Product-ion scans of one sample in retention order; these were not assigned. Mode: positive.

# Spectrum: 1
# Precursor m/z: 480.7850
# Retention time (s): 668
(160.127;54)
(176.932;54)
(186.080;54)
(226.249;71)
(226.947;88)
(228.268;63)
(244.924;59)
(247.127;74)
(254.279;72)
(256.298;60)
(270.315;62)
(277.925;54)
(331.257;54)
(343.876;60)
(402.379;72)
(408.231;71)
(441.295;97)
(442.303;57)
(449.229;79)
(452.465;56)
(458.184;59)
(460.910;65)
(461.987;65)
(464.514;51)
(477.766;100)
(478.020;53)
(478.268;53)
(478.511;57)

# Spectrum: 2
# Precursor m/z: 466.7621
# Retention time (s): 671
(129.994;38)
(158.965;54)
(203.023;37)
(226.952;41)
(243.936;47)
(260.219;36)
(265.962;63)
(270.319;40)
(302.675;47)
(334.810;36)
(362.925;37)
(363.021;46)
(399.214;44)
(401.945;58)
(430.788;58)
(431.275;39)
(463.274;100)
(463.781;34)
(464.277;36)
(464.311;79)
(465.009;50)
(465.244;28)

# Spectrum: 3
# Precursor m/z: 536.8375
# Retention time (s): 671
(77.918;34)
(127.154;31)
(135.126;30)
(147.115;38)
(154.094;33)
(157.096;44)
(158.961;38)
(160.121;31)
(176.152;29)
(177.160;28)
(185.127;47)
(203.177;52)
(209.129;41)
(210.135;31)
(223.145;35)
(225.157;28)
(226.163;30)
(228.200;30)
(231.206;29)
(264.262;29)
(267.269;28)
(268.218;37)
(277.206;31)
(283.320;28)
(284.291;64)
(284.338;36)
(285.305;28)
(292.309;30)
(298.920;29)
(312.343;30)
(316.797;29)
(318.790;35)
(338.293;46)
(444.370;85)
(445.380;100)
(453.786;38)

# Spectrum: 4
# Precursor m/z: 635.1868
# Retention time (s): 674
(137.003;8)
(158.961;30)
(160.034;10)
(184.884;8)
(201.102;9)
(210.253;10)
(226.949;74)
(228.959;11)
(282.271;9)
(282.318;10)
(287.180;7)
(294.957;7)
(301.723;8)
(362.925;100)
(363.934;8)
(364.923;9)
(382.457;7)
(430.914;55)
(431.919;16)
(447.903;7)
(462.296;7)
(496.928;7)
(498.907;14)
(499.907;10)
(502.939;8)
(536.570;8)
(550.244;7)
(558.546;7)
(562.361;8)
(566.884;17)
(594.541;7)
(598.501;8)
(620.657;7)
(633.156;8)
(633.427;16)
(633.553;8)

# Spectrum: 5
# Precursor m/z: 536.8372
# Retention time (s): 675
(102.095;19)
(131.090;20)
(142.075;19)
(147.114;20)
(169.102;34)
(170.104;20)
(189.165;19)
(190.168;21)
(208.879;18)
(213.159;18)
(217.202;18)
(226.945;19)
(227.175;33)
(229.741;21)
(237.002;21)
(239.178;20)
(264.263;19)
(265.197;19)
(267.213;21)
(270.319;30)
(273.788;20)
(284.294;29)
(285.292;32)
(291.230;19)
(346.253;19)
(373.278;24)
(436.476;19)
(444.372;100)
(445.371;30)
(453.785;25)
(492.524;19)
(520.588;20)
(521.592;18)
(534.555;21)
(534.852;23)
(535.330;26)

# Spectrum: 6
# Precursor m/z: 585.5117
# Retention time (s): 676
(158.960;48)
(189.996;27)
(202.966;30)
(216.921;28)
(226.948;68)
(242.930;33)
(243.941;26)
(294.946;31)
(301.205;27)
(311.934;29)
(315.106;25)
(326.294;29)
(352.902;29)
(379.910;24)
(383.255;32)
(447.251;29)
(453.158;27)
(470.935;26)
(483.225;29)
(490.232;39)
(491.244;38)
(492.555;24)
(499.210;27)
(503.242;27)
(528.201;26)
(535.225;26)
(537.576;24)
(549.243;92)
(550.256;67)
(554.382;26)
(554.878;25)
(570.211;25)
(582.403;68)
(582.795;27)
(582.899;100)
(583.402;59)

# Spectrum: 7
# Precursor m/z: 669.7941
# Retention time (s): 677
(156.940;19)
(158.962;43)
(177.115;21)
(222.073;19)
(226.949;100)
(226.976;19)
(231.200;19)
(279.190;16)
(283.261;17)
(294.931;17)
(298.057;22)
(302.221;17)
(307.132;19)
(311.313;20)
(323.056;17)
(362.925;60)
(426.268;18)
(430.912;59)
(447.894;17)
(453.402;20)
(497.309;18)
(498.912;23)
(507.926;18)
(548.611;16)
(549.268;17)
(586.523;16)
(629.375;18)
(658.808;18)
(659.466;19)
(665.813;18)
(666.714;17)
(667.267;24)
(667.426;19)
(667.489;21)
(667.705;19)
(668.239;20)

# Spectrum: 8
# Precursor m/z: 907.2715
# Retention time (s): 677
(146.978;8)
(158.962;23)
(160.964;9)
(226.950;100)
(269.204;8)
(282.950;8)
(294.934;10)
(362.926;27)
(368.775;9)
(430.918;20)
(431.921;8)
(494.557;10)
(494.934;8)
(520.231;8)
(524.808;9)
(525.196;8)
(540.892;9)
(565.292;8)
(566.888;9)
(566.965;9)
(568.886;10)
(607.253;9)
(608.263;12)
(624.537;10)
(625.275;12)
(634.877;16)
(649.257;8)
(702.863;19)
(736.858;10)
(764.491;9)
(770.851;40)
(888.534;9)
(902.837;9)
(903.570;10)
(903.613;17)
(904.580;11)

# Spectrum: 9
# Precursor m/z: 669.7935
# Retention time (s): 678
(158.966;36)
(173.154;25)
(226.952;90)
(243.190;28)
(264.974;23)
(285.866;28)
(326.815;38)
(347.284;23)
(362.924;100)
(364.935;41)
(388.853;24)
(414.860;24)
(430.912;99)
(431.944;24)
(432.914;41)
(492.564;27)
(498.896;57)
(512.290;22)
(563.668;30)
(566.889;33)
(585.348;22)
(598.900;28)
(632.464;23)
(640.434;23)
(647.438;27)
(656.629;25)
(658.466;22)
(666.985;34)
(667.231;22)
(667.404;63)
(667.455;41)
(667.475;26)
(667.493;47)
(667.988;64)

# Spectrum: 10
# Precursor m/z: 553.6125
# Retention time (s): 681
(135.098;4)
(158.961;3)
(197.143;4)
(199.145;4)
(209.066;3)
(211.151;3)
(226.958;4)
(230.239;3)
(233.131;3)
(235.044;5)
(254.063;4)
(267.211;4)
(268.073;3)
(282.294;3)
(282.936;4)
(295.237;3)
(301.170;3)
(352.903;4)
(354.241;4)
(371.171;3)
(385.157;6)
(420.880;7)
(441.214;19)
(441.311;3)
(442.220;6)
(446.354;4)
(497.278;100)
(497.864;4)
(498.284;44)
(498.544;3)
(499.277;7)
(538.293;6)
(550.621;12)
(551.051;4)
(551.352;5)
(551.629;12)

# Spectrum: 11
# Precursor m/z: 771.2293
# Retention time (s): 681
(158.966;9)
(216.935;7)
(218.891;7)
(226.949;100)
(227.950;5)
(235.128;5)
(265.956;6)
(289.240;6)
(294.932;6)
(298.975;5)
(362.925;11)
(369.398;5)
(430.914;26)
(485.327;6)
(492.538;5)
(498.900;37)
(498.980;7)
(499.902;5)
(500.915;4)
(508.595;5)
(532.903;7)
(566.890;23)
(568.886;8)
(593.556;6)
(624.846;5)
(632.549;5)
(634.871;11)
(636.901;5)
(646.836;5)
(702.856;6)
(704.877;5)
(727.499;8)
(727.566;5)
(767.774;6)

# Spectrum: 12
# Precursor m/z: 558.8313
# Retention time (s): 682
(149.126;49)
(158.966;38)
(193.941;32)
(217.076;34)
(226.949;88)
(326.873;39)
(329.262;33)
(336.929;55)
(352.893;100)
(353.912;40)
(354.897;72)
(404.918;34)
(413.390;47)
(420.880;51)
(421.876;34)
(423.255;34)
(423.877;39)
(488.409;38)
(489.795;34)
(493.055;44)
(514.395;37)
(517.505;36)
(519.285;38)
(520.578;42)
(526.332;45)
(555.343;38)
(555.451;42)
(555.845;96)
(556.216;35)
(556.349;40)
(556.427;38)
(556.554;62)
(556.854;39)
(557.284;32)

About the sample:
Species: Cyanobacteria
Acquired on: maXis
Preparation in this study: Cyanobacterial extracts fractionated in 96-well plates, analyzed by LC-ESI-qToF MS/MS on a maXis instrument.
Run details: method: LC-ESI-qToF MS/MS, maXis
Study: Cyanobacteria
